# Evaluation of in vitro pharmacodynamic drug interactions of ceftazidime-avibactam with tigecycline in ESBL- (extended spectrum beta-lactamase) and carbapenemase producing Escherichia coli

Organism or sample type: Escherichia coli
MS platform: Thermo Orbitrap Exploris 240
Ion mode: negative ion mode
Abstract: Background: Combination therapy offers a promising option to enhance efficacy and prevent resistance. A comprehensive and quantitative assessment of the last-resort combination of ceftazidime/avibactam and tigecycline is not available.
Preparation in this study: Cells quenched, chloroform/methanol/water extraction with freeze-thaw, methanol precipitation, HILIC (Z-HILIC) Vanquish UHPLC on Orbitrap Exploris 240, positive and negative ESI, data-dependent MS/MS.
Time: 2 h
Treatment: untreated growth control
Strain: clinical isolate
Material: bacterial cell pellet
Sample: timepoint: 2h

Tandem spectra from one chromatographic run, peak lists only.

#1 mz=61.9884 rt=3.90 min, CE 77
- 45.9935 <7>
- 61.9885 <100>

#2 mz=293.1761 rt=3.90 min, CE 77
- 71.0139 <5>
- 125.1337 <2>
- 192.1156 <7>
- 193.1599 <2>
- 220.1469 <51>
- 221.1549 <100>
- 221.1826 <5>
- 236.0760 <2>
- 236.1056 <59>
- 236.1339 <4>
- 274.8794 <3>
- 293.1769 <3>

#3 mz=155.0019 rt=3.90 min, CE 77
- 71.1838 <97>
- 93.3717 <100>
- 103.9313 <93>
- 148.7117 <100>

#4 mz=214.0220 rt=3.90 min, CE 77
- 57.2275 <100>
- 70.2645 <87>
- 71.5960 <86>
- 80.6832 <87>
- 152.6103 <99>
- 192.9635 <98>

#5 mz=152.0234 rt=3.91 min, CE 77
- 41.9986 <56>
- 42.9959 <13>
- 47.9159 <12>
- 65.9988 <11>
- 84.1157 <11>
- 108.0209 <39>
- 109.0244 <100>

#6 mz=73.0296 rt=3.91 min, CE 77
- 69.9332 <1>
- 73.0296 <100>

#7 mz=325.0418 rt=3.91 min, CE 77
- 79.9578 <9>
- 151.0264 <100>
- 183.0130 <6>
- 213.0564 <5>

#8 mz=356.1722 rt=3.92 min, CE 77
- 50.1732 <91>
- 59.7853 <83>
- 61.9887 <100>
- 64.3007 <88>
- 74.9790 <84>
- 80.6076 <77>
- 87.5535 <81>
- 90.3103 <85>
- 100.6939 <89>
- 108.7824 <81>
- 313.9028 <92>
- 318.6329 <84>

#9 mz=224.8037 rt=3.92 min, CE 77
- 53.7444 <10>
- 56.1558 <10>
- 67.3587 <11>
- 105.1522 <11>
- 106.5637 <12>
- 126.9054 <49>
- 182.2415 <11>
- 214.6665 <10>
- 224.8035 <100>

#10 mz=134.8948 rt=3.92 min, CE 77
- 50.9318 <4>
- 92.8881 <4>
- 99.9265 <9>
- 134.8948 <100>

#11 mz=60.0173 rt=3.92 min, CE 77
- 60.0173 <100>

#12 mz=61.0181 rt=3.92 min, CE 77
- 42.9687 <1>
- 55.0215 <1>
- 61.0182 <100>

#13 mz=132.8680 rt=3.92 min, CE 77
- 79.9194 <2>
- 132.8681 <100>

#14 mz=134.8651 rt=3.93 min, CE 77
- 45.5021 <2>
- 83.4264 <3>
- 99.9261 <8>
- 100.2618 <2>
- 134.8657 <100>

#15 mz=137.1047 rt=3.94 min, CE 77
- 73.9354 <4>
- 99.9261 <4>
- 137.1047 <100>

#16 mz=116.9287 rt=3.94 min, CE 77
- 59.0142 <11>
- 99.9258 <30>
- 112.1717 <4>
- 116.9287 <100>

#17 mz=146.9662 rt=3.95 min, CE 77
- 45.9936 <4>
- 61.9885 <100>
- 71.0503 <5>

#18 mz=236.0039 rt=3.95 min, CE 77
- 59.0140 <12>
- 61.9883 <10>
- 143.1614 <9>
- 143.8439 <10>
- 151.0264 <100>
- 177.0928 <11>
- 192.1161 <19>

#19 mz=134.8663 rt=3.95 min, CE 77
- 77.8731 <2>
- 99.9260 <6>
- 134.8656 <100>

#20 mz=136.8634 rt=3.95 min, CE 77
- 50.0045 <8>
- 51.9031 <6>
- 136.8634 <100>

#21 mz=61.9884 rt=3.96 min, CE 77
- 45.9935 <7>
- 61.9885 <100>

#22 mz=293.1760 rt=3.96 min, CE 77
- 61.9602 <2>
- 71.0139 <6>
- 76.9709 <2>
- 96.9602 <3>
- 192.1165 <7>
- 218.0960 <3>
- 219.8111 <2>
- 220.1474 <52>
- 221.1548 <100>
- 236.1055 <50>
- 236.1337 <3>
- 274.8820 <4>
- 293.1789 <4>

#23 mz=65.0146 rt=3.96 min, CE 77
- 64.0068 <3>
- 65.0146 <100>

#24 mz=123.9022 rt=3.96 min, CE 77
- 85.5681 <8>
- 109.3734 <7>
- 123.9023 <100>

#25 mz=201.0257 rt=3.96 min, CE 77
- 50.2132 <16>
- 57.4261 <19>
- 59.0139 <100>
- 59.1702 <18>
- 65.7128 <21>
- 68.2623 <19>
- 71.2590 <16>
- 75.8935 <16>
- 105.7600 <18>
- 108.5633 <18>
- 108.8483 <19>
- 136.6366 <18>

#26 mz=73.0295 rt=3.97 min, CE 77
- 46.3968 <2>
- 73.0296 <100>

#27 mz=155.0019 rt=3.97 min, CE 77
- 56.8898 <95>
- 67.1010 <88>
- 73.0297 <87>
- 132.0055 <100>

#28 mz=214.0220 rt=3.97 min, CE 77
- 57.3998 <100>
- 96.6854 <88>
- 114.8926 <82>
- 198.6794 <81>
- 206.7123 <93>

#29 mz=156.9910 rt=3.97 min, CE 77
- 41.5626 <11>
- 55.2021 <10>
- 59.0140 <100>
- 139.7415 <11>

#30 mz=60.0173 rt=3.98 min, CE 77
- 60.0173 <100>

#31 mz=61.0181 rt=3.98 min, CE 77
- 45.9866 <1>
- 61.0182 <100>

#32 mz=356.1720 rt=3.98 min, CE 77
- 65.0265 <93>
- 84.9308 <100>
- 100.7384 <94>
- 154.3147 <96>
- 311.4396 <83>

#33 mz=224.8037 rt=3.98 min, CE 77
- 94.7609 <15>
- 112.6162 <17>
- 125.5444 <16>
- 126.9054 <99>
- 213.2165 <16>
- 224.8034 <100>

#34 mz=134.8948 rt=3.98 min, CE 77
- 44.1173 <4>
- 99.9257 <8>
- 134.8948 <100>

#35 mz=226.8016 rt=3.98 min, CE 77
- 57.5103 <17>
- 57.6639 <19>
- 63.1192 <18>
- 72.3271 <17>
- 104.6544 <19>
- 126.9057 <61>
- 130.6079 <17>
- 226.8028 <100>

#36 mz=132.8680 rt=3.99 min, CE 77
- 93.5676 <3>
- 94.4796 <3>
- 132.8681 <100>

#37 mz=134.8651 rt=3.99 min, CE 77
- 45.0458 <2>
- 75.9849 <2>
- 99.9257 <7>
- 134.8656 <100>

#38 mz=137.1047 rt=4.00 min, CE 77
- 41.9897 <3>
- 137.1047 <100>

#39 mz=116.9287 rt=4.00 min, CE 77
- 59.0140 <11>
- 99.9259 <37>
- 116.9287 <100>

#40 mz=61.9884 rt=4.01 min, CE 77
- 45.9935 <7>
- 61.9885 <100>

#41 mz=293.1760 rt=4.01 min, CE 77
- 71.0141 <8>
- 96.9600 <3>
- 99.0802 <3>
- 191.7873 <2>
- 192.1160 <8>
- 193.1607 <3>
- 218.0961 <4>
- 220.1473 <55>
- 220.1743 <3>
- 221.1549 <100>
- 221.1826 <5>
- 224.2352 <2>
- 236.1057 <55>
- 274.8801 <4>
- 293.1799 <5>

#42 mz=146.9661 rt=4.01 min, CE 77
- 40.0308 <2>
- 45.9935 <3>
- 61.9885 <100>
- 71.0505 <5>

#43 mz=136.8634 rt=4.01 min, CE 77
- 94.9802 <10>
- 99.9257 <11>
- 101.0209 <7>
- 136.8631 <100>

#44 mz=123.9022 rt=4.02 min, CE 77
- 40.9591 <8>
- 45.9674 <8>
- 112.0275 <9>
- 123.9023 <100>

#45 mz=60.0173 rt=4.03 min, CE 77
- 60.0173 <100>

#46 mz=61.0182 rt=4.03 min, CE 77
- 51.9154 <1>
- 61.0182 <100>

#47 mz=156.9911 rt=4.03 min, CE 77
- 41.5661 <11>
- 59.0140 <100>
- 73.5435 <14>
- 75.4569 <14>
- 94.5595 <13>
- 98.1953 <12>

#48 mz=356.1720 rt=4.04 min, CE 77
- 53.0095 <87>
- 55.4494 <90>
- 56.9446 <99>
- 88.0360 <100>

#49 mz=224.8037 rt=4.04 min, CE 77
- 52.8489 <16>
- 57.3065 <16>
- 105.6889 <17>
- 126.9052 <73>
- 133.2296 <16>
- 143.7337 <14>
- 147.5110 <15>
- 163.7706 <13>
- 224.8040 <100>

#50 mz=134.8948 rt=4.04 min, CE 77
- 95.9463 <5>
- 99.9257 <12>
- 134.8947 <100>

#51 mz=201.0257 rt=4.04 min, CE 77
- 59.0139 <100>
- 74.6549 <14>
- 181.7741 <14>

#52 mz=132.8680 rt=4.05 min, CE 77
- 48.6252 <2>
- 69.2933 <2>
- 117.6585 <2>
- 125.4916 <2>
- 132.8681 <100>

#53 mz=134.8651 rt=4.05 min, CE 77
- 88.9890 <2>
- 99.9262 <7>
- 128.8935 <3>
- 134.8656 <100>

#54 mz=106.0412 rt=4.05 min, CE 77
- 41.0146 <45>
- 106.0412 <100>

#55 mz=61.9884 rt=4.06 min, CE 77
- 45.9935 <7>
- 61.9885 <100>

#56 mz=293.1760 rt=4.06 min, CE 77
- 71.0140 <6>
- 74.9569 <2>
- 77.0493 <2>
- 96.9601 <4>
- 192.1162 <9>
- 220.1472 <57>
- 221.1549 <100>
- 236.1057 <62>
- 274.8817 <4>
- 293.1786 <5>

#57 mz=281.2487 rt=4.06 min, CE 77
- 53.9529 <4>
- 281.2488 <100>

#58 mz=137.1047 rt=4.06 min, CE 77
- 72.8781 <3>
- 137.1048 <100>

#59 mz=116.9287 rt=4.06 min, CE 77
- 54.0663 <4>
- 59.0141 <11>
- 99.9259 <40>
- 116.9288 <100>

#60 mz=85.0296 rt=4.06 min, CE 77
- 71.8188 <25>
- 85.0299 <100>
